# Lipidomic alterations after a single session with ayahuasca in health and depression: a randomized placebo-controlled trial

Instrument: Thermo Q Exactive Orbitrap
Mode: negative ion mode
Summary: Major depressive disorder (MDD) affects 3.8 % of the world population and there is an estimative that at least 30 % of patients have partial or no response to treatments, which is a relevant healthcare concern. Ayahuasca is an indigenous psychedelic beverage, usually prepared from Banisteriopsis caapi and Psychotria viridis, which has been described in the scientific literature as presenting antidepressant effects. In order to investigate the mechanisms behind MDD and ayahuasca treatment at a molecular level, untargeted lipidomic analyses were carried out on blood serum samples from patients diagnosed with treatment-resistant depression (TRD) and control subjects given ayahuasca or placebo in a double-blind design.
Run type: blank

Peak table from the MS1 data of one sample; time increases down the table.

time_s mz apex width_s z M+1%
748 447.2233 2.8e5 24 - -
748 165.0669 2.3e5 6 - -
749 341.1602 2.9e5 24 - -
749 159.1026 2.8e5 14 - -
749 411.1620 2.4e5 4 - -
749 311.1852 2.1e5 4 - -
750 216.9920 3.3e5 12 - -
750 401.2544 3.3e5 12 - -
750 552.2656 2.5e5 16 - -
750 171.0663 3.3e5 56 - -
750 253.1074 3.2e5 31 - -
750 371.2801 2.5e5 22 - -
750 214.1087 2.2e5 5 - -
751 367.2853 3.7e5 85 - -
751 203.0297 2.7e5 22 - -
751 487.2908 2.2e5 10 - -
751 501.3068 2.1e5 10 - -
751 277.1291 2.0e5 6 - -
751 515.3221 2.0e5 5 - -
752 509.2522 3.9e5 47 - -
752 549.5251 3.5e5 105 - -
752 231.1237 3.3e5 29 - -
752 325.1421 3.3e5 51 - -
752 397.2447 2.8e5 29 - -
752 319.1400 2.3e5 4 - -
752 359.2440 2.2e5 7 - -
752 451.3793 2.1e5 5 - -
753 327.1450 4.5e5 80 - -
753 418.2151 3.2e5 45 - -
753 186.0310 2.4e5 9 - -
753 413.2906 2.0e5 12 - -
753 203.9826 2.0e5 4 - -
753 369.1917 1.7e5 6 - -
754 187.0612 2.9e5 19 - -
754 208.0155 2.7e5 47 - -
754 153.0227 2.6e5 7 - -
754 329.1969 2.5e5 6 - -
754 531.3167 2.4e5 6 - -
754 413.2544 2.3e5 8 - -
754 259.0822 1.8e5 8 - -
755 452.2138 4.4e5 41 - -
755 271.1916 3.9e5 108 - -
755 156.9809 3.3e5 52 - -
755 525.2467 2.8e5 5 - -
755 293.0800 2.5e5 22 - -
755 501.2702 2.3e5 7 - -
755 314.1684 2.3e5 20 - -
755 353.3423 2.3e5 5 - -
755 377.2181 3.4e5 25 - -
755 391.1975 3.4e5 80 - -
755 110.9758 3.1e5 50 - -
755 241.0716 2.7e5 27 - -
755 315.2540 2.5e5 13 - -
755 591.5721 2.5e5 9 - -
755 313.2748 2.4e5 10 - -
756 383.1435 3.7e5 110 - -
756 217.0136 2.8e5 6 - -
756 197.0820 2.8e5 14 - -
756 419.2395 2.7e5 8 - -
756 459.2234 2.7e5 8 - -
756 467.3738 2.7e5 12 - -
756 243.1964 2.4e5 14 - -
756 358.9619 1.7e5 4 - -
757 425.2758 2.9e5 40 - -
757 431.1915 2.5e5 19 - -
757 431.2650 2.2e5 6 - -
757 406.2710 2.1e5 8 - -
757 395.3165 1.9e5 7 - -
757 133.9917 3.5e5 94 - -
757 343.0369 3.2e5 36 - -
757 287.0447 2.2e5 7 - -
757 245.1756 1.8e5 4 - -
758 467.3121 3.6e5 13 - -
758 436.1824 3.3e5 39 - -
758 269.1395 2.9e5 50 - -
758 131.0713 2.9e5 13 - -
759 212.1292 4.4e5 87 - -
759 266.1515 3.7e5 96 - -
759 227.0537 3.2e5 24 - -
759 234.9757 3.1e5 43 - -
759 419.2284 3.0e5 13 - -
759 283.1184 2.8e5 20 - -
759 117.0557 2.7e5 9 - -
759 125.0972 2.7e5 4 - -
759 455.2055 2.7e5 13 - -
759 182.9499 2.6e5 7 - -
759 353.1991 2.6e5 6 - -
760 353.1734 3.5e5 47 - -
760 523.2552 2.6e5 13 - -
760 523.0208 1.8e5 4 - -
760 394.2703 1.8e5 8 - -
760 621.0004 2.9e5 6 - -
760 159.1026 2.4e5 34 - -
760 389.2905 2.1e5 14 - -
761 287.9943 2.8e5 19 - -
763 203.0925 3.5e5 27 - -
763 517.3012 2.9e5 9 - -
763 141.0112 2.5e5 13 - -
763 233.1029 2.2e5 9 - -
763 211.0976 2.7e5 14 - -
